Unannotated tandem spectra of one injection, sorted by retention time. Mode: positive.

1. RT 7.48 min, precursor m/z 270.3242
mz: [228.986,210.974,192.963,270.324,257.054,267.040,174.953,226.970,207.061,172.958,136.935,208.959,251.088,163.033,246.998,145.022,161.070,181.044,244.981,154.946,189.050,182.978,233.079,239.043,145.998,249.027,190.968,164.968,265.022,102.930,200.993,118.926,236.956,190.946,139.058,126.047]
rel_int: [100,68,47,44,25,24,22,20,17,16,14,13,12,12,12,12,12,11,11,10,10,9,9,9,8,8,7,7,7,7,7,6,6,6,5,5]

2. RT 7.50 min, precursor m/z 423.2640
mz: [180.995,152.999,162.984,199.007,134.988,89.063,133.090,181.998,237.060,85.103,163.988,182.999,239.156,171.010,274.189,71.088,154.003,177.117,106.992,311.135]
rel_int: [100,52,36,15,11,8,7,5,4,2,2,2,2,2,2,1,1,1,1,1]

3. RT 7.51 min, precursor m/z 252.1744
mz: [163.033,207.060,161.070,181.044,139.056,233.077,145.021,189.049,126.048,252.174,119.006,137.017,148.062,225.070,100.994,135.052,208.063,143.005,179.028,230.163,161.019,190.051,104.033,160.064,167.029,211.057,162.072,113.038,164.036,199.057,205.044,226.076,136.938,249.072,128.039,187.033]
rel_int: [100,99,85,58,57,44,35,34,31,28,27,25,24,22,20,12,10,9,7,6,5,5,5,5,5,5,4,4,4,4,4,4,3,3,3,3]

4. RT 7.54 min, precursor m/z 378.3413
mz: [89.062,133.089,195.129,85.103,71.088,151.098,177.117,134.091,159.121,90.066,145.104,230.162,107.089,109.106,173.137,371.226,245.076,277.101]
rel_int: [100,68,35,30,17,12,10,8,8,7,6,5,5,4,4,4,4,4]

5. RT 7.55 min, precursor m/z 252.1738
mz: [207.060,163.032,161.070,139.056,181.044,126.048,233.077,189.049,225.070,145.021,148.061,100.993,119.005,252.173,137.014,113.039,205.043,161.019,117.040,135.053,179.028,221.074,208.060,230.160,160.062,182.047,231.057,155.026,164.034,104.034,143.006,124.996]
rel_int: [100,69,64,44,43,35,33,33,30,28,20,18,18,17,13,9,8,7,6,5,5,5,5,5,5,5,4,4,4,3,3,3]

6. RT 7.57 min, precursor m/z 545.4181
mz: [545.418,543.404,487.377,503.340]
rel_int: [100,2,1,1]

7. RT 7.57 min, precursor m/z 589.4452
mz: [589.446,587.432,547.368,409.356,531.404]
rel_int: [100,3,1,1,1]

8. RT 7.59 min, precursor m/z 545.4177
mz: [545.417,543.403,487.375,503.339]
rel_int: [100,2,1,1]

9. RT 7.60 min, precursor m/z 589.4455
mz: [589.446,587.431,547.365,409.360]
rel_int: [100,3,1,1]

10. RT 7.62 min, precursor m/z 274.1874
mz: [161.070,207.059,251.088,183.083,274.188,163.032,233.076,181.044,189.049,139.057,145.020,225.072,148.061,119.004,100.992,137.016,252.174,252.093,126.046,182.071,167.027,161.017,234.080,140.060,163.065,208.063,225.038,164.039,113.041]
rel_int: [100,95,91,75,68,63,48,47,34,32,25,18,17,15,14,11,9,8,7,7,7,6,5,5,5,5,5,5,4]

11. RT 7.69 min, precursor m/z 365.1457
mz: [365.147,335.201,317.189,243.104,263.089,336.195,303.196,277.105]
rel_int: [100,44,28,6,6,5,5,5]

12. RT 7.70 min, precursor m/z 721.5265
mz: [721.528,719.514,719.451,133.089]
rel_int: [100,1,1,1]

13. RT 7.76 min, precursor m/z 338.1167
mz: [338.118,98.977,177.013,159.001,145.105,116.989,107.087,147.123,105.073,119.087,134.998,131.089,133.102,195.019,237.033,159.120,109.106,199.155,219.024,173.137]
rel_int: [100,98,79,79,47,45,31,30,24,23,21,19,18,18,18,16,16,15,14,12]

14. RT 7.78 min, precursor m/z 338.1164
mz: [98.977,177.011,159.000,338.117,116.988,159.120,145.104,133.105,131.086,134.998,219.026,81.072,157.104,161.135,147.121,237.032,301.300,102.969,146.104,83.090,107.083,135.120,177.167,149.136,117.071,174.140,195.020,215.999,123.119,178.013]
rel_int: [100,71,70,47,41,28,27,20,16,16,14,13,11,10,9,9,9,8,8,8,8,7,7,7,7,6,6,6,6,6]

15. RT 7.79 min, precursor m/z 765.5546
mz: [765.553,451.278,452.281,337.112,763.484,763.516,762.556,762.516]
rel_int: [100,7,2,2,1,1,1,1]

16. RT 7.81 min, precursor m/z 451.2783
mz: [451.278,233.159,205.163,89.062,229.164,435.336,448.318,395.214,449.334,133.089,247.176,239.155,163.115,215.149,175.118,149.072,383.337,206.167,109.100,121.103,234.160,436.338,137.138,385.269,107.091,187.151,396.214,321.138]
rel_int: [100,19,17,11,10,10,10,9,9,7,7,5,5,4,4,3,3,2,2,2,2,2,2,2,2,2,2,2]

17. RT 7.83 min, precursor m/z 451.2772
mz: [451.277,205.164,233.160,229.163,435.335,133.089,395.214,448.319,215.148,247.177,449.324,187.152,239.155,449.294,163.114,89.062,107.087,95.087,81.072,383.340,230.172,191.111,243.179,175.116,231.180,149.063,396.213,109.104,151.080,234.162,377.203,206.166,425.351,83.088,189.167,436.339]
rel_int: [100,20,16,14,11,8,7,6,5,4,4,4,3,3,3,3,3,2,2,2,2,2,2,2,2,2,2,2,2,2,2,2,2,2,2,2]

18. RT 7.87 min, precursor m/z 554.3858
mz: [554.386,551.385,117.093,552.385,133.090,327.211,177.115,89.061,389.258,537.446,551.301,551.876,447.306,493.339,175.136]
rel_int: [100,3,1,1,1,1,1,1,1,1,1,1,1,1,1]

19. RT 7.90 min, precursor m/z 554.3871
mz: [554.386,551.384,133.088,552.374,89.062,177.115,117.092,389.262,551.874,327.208,455.362,551.302,537.448,85.103,313.206,552.317,493.346,552.875]
rel_int: [100,5,2,2,2,1,1,1,1,1,1,1,1,1,1,1,1,1]

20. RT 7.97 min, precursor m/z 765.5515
mz: [765.552,449.314,450.316,763.534,337.113,762.520,763.473,133.088,451.323]
rel_int: [100,9,3,1,1,1,1,1,1]

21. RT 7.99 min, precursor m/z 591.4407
mz: [589.443,411.372,412.376,591.448,413.379,429.383,81.071]
rel_int: [100,68,26,6,3,3,1]

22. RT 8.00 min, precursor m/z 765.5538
mz: [765.553,449.313,450.315,763.527,337.116,451.319,762.531,764.030,411.367,762.993]
rel_int: [100,25,7,2,2,1,1,1,1,1]

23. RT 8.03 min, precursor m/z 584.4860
mz: [133.089,89.061,177.116,582.383,567.464,267.162,581.388,582.878,85.103,71.088,317.176,337.117,197.234,581.490,285.282,233.093,134.093,147.103,581.311,221.141,289.257,371.238,568.470,582.303,183.104,333.209,558.038,97.105,559.336,333.283,521.343,551.465,268.162]
rel_int: [100,59,54,49,35,35,35,29,24,19,18,12,12,11,11,10,10,10,10,9,9,9,9,9,9,8,8,8,8,7,7,7,7]

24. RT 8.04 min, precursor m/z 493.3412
mz: [493.341,449.314,491.346,450.316,439.204,441.221,467.321,468.325,133.090,337.214,385.154,490.391,451.323,491.272,383.147,89.062,307.112,442.223,429.347,440.209,177.116,413.351,85.102,363.178,201.134]
rel_int: [100,25,15,11,7,6,3,3,2,2,2,2,2,2,2,1,1,1,1,1,1,1,1,1,1]

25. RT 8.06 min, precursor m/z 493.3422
mz: [493.341,449.311,491.346,450.316,441.220,439.202,467.322,89.062,133.089,365.202,363.181,383.142,490.400,429.346,491.267,451.318,177.117,468.336,457.337,329.091,385.151,411.334,490.299,307.118,211.099,363.269,155.013,283.182]
rel_int: [100,38,26,21,12,12,10,9,7,4,4,4,4,3,3,3,3,3,3,3,3,3,2,2,2,2,2,2]

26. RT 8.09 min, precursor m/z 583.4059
mz: [583.407,133.089,177.116,267.163,581.376,89.061,580.401,117.093,567.462,581.326,580.897,371.242,563.391,449.314,71.088,221.144,85.103,147.103]
rel_int: [100,4,2,2,2,2,2,1,1,1,1,1,1,1,1,1,1,1]

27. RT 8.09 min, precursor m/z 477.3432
mz: [477.346,307.116,251.051,363.178,475.349,308.118,474.339,364.190,443.360,95.088,109.104,81.071,159.119,337.215]
rel_int: [100,52,45,38,35,12,12,10,9,7,6,4,4,4]

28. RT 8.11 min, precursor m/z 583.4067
mz: [583.407,267.161,581.413,580.899,117.093,580.400,581.380,581.317,175.136,447.302,505.347,389.259]
rel_int: [100,1,1,1,1,1,1,1,1,1,1,1]

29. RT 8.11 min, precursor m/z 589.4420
mz: [589.442,587.414,317.179,586.418,587.910,411.373,519.268,163.078,586.899,171.104,183.140,571.443,525.303,386.382,145.106]
rel_int: [100,12,7,4,3,2,2,2,2,2,1,1,1,1,1]

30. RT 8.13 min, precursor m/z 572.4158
mz: [569.416,570.418,337.112,117.093,365.141,389.256,563.387,447.301,175.136,505.346,569.896,331.220,261.113,313.209,99.084,487.333,157.105,529.325,369.367,133.090,233.178,506.342,273.174,445.297,177.118,368.359,448.305,144.082,186.127,373.307]
rel_int: [100,49,30,23,19,17,16,14,13,13,12,12,11,9,9,7,7,7,7,6,6,6,6,5,5,5,5,5,5,4]

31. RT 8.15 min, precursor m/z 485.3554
mz: [485.355,483.389,482.414,464.399,482.341,465.403,443.319,483.204,313.263]
rel_int: [100,17,12,8,4,4,2,2,2]

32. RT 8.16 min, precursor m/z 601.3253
mz: [601.325,315.104,259.040,527.250,545.261,179.072,599.424,471.188,499.253,316.106,546.265,528.251,501.268,443.189,472.191,177.032,500.260,598.408,260.045,365.144,445.206,415.125,397.108,427.193,159.022,489.192,502.280,287.108,371.134,425.178,598.462,197.079,180.076,233.093,241.030,547.267]
rel_int: [100,38,16,16,16,13,11,10,10,7,4,4,4,3,2,2,2,2,2,2,2,2,2,1,1,1,1,1,1,1,1,1,1,1,1,1]

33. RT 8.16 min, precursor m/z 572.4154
mz: [569.414,570.418,337.113,505.346,389.260,175.135,447.304,261.118,117.092,365.143,570.363,369.369,569.321,313.206,563.390,99.081,445.292,115.077,331.214,371.250,460.825,429.289,539.361,147.120,564.386,107.087,506.351,529.295,448.304,167.077,527.289,368.356,569.882]
rel_int: [100,43,24,15,15,13,12,12,11,9,9,7,7,6,5,5,4,4,4,4,4,4,4,3,3,3,3,3,3,3,3,3,3]

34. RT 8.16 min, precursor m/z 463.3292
mz: [463.329,461.334,293.141,460.351,109.104,147.119,107.089,151.079,179.108,137.099,95.086]
rel_int: [100,92,4,3,3,3,3,3,2,2,2]

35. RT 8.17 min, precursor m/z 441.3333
mz: [441.330,423.336,439.345,133.107,137.133,135.118,187.120,107.086,340.283,159.118,285.193,424.344]
rel_int: [100,10,10,6,5,5,4,4,4,3,3,3]

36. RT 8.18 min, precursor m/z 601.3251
mz: [601.325,315.104,545.261,259.040,527.250,179.071,499.254,471.187,316.107,501.269,528.254,546.265,443.191,177.032,500.259,599.424,445.207,472.187,427.196,159.021,180.075,215.049,260.043,241.028,371.131,502.272,397.111,197.083,369.116,489.198,213.032,444.195,529.256,317.110,415.121,333.113]
rel_int: [100,42,17,17,16,15,12,11,6,6,5,5,4,4,3,3,2,2,2,2,2,2,2,2,1,1,1,1,1,1,1,1,1,1,1,1]

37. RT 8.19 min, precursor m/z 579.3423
mz: [263.001,180.993,235.005,244.989,319.066,199.003,264.004,216.994,162.982,237.056,219.009,152.998,577.392,281.011,375.128,449.204,393.138,576.406,236.008,291.067,337.073,191.014,145.008,275.074,267.162,293.120,347.136,181.999,338.116,320.065,134.986,189.000,450.209,309.283,337.110,157.108]
rel_int: [100,45,32,21,14,11,10,8,8,7,7,6,6,5,5,5,5,4,4,4,3,3,2,2,2,2,2,2,2,2,2,2,2,2,2,1]

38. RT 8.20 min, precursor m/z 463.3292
mz: [463.328,461.332,165.094,135.120,443.366,121.103,460.352,109.103,247.171,434.378,203.114,289.226,460.325,85.102,185.135]
rel_int: [100,26,4,3,2,2,2,2,2,2,1,1,1,1,1]

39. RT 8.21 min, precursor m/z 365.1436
mz: [365.145,243.102,105.035,300.898,90.977]
rel_int: [100,11,6,5,4]

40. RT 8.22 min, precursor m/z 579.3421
mz: [263.000,180.993,235.005,244.989,319.065,264.003,199.004,162.983,237.057,216.994,152.997,219.008,449.203,375.128,393.140,291.070,191.014,281.012,275.075,293.121,577.417,576.407,337.076,181.998,236.009,188.998,265.005,347.133,245.993,320.069,145.007,450.204,207.011,376.132,247.078,421.201]
rel_int: [100,53,40,21,16,11,10,10,9,9,8,8,7,5,5,4,4,4,4,4,3,3,3,3,3,3,3,2,2,2,2,2,1,1,1,1]

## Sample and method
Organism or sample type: Homo sapiens
Mass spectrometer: impact
Study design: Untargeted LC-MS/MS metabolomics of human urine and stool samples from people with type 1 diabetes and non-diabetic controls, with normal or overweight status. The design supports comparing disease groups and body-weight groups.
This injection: method: C18 RP-UHPLC, positive mode, Bruker Maxis Impact; material: Stool
Title: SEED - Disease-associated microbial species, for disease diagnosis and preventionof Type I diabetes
